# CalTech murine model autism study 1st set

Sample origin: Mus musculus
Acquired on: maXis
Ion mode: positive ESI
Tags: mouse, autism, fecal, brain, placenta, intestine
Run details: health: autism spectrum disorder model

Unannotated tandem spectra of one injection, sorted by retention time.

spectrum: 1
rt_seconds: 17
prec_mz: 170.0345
masses: [81.0454, 124.0864, 124.9365, 151.0518, 152.0297, 152.0609, 153.0342, 170.0377]
heights: [7, 16, 5, 13, 27, 3, 3, 100]

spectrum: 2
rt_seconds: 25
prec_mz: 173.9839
masses: [100.9887, 111.9828, 128.9825, 132.9568, 146.9952, 150.9703, 155.9680, 156.9786, 165.0029, 173.9826]
heights: [26, 25, 15, 30, 14, 100, 22, 17, 15, 59]

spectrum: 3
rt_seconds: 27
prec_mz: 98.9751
masses: [98.9748, 99.0802]
heights: [100, 4]

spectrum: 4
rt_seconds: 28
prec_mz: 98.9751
masses: [98.9754]
heights: [100]

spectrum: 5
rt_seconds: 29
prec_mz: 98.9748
masses: [79.0561, 98.9744]
heights: [3, 100]

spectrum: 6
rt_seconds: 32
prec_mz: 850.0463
masses: [175.9875, 227.9276, 431.9517, 563.9759, 675.9857, 807.8978, 807.9979, 808.9146, 809.0026, 850.0582]
heights: [8, 5, 6, 11, 10, 7, 100, 5, 28, 61]

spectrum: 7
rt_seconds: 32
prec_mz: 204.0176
masses: [98.9745, 116.9862, 129.0184, 132.9562, 158.0140, 158.9718, 163.0061, 163.0228, 177.0082, 180.9981]
heights: [100, 19, 26, 22, 20, 21, 20, 25, 49, 28]

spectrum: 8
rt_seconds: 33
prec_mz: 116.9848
masses: [74.9308, 83.0115, 98.0665, 98.9744, 116.9845]
heights: [5, 11, 11, 100, 38]

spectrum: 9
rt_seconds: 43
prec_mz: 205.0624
masses: [98.9730, 102.0366, 140.0014, 158.9755, 158.9959, 176.9822, 177.0060, 180.9983, 187.0683, 195.0134]
heights: [51, 26, 31, 55, 49, 27, 100, 25, 27, 63]

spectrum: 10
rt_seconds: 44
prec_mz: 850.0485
masses: [675.9863, 676.9788, 808.0002, 809.0010, 850.0452]
heights: [11, 4, 100, 17, 53]

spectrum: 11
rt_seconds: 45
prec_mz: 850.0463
masses: [299.9299, 563.9731, 675.9822, 807.9038, 808.0026, 808.9985, 850.0538]
heights: [4, 4, 9, 7, 100, 17, 32]

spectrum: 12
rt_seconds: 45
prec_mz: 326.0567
masses: [121.0146, 141.1257, 173.9908, 183.0759, 251.2304, 254.0402, 257.0809, 272.0276, 301.0095, 326.0592]
heights: [9, 9, 10, 10, 13, 10, 21, 12, 11, 100]
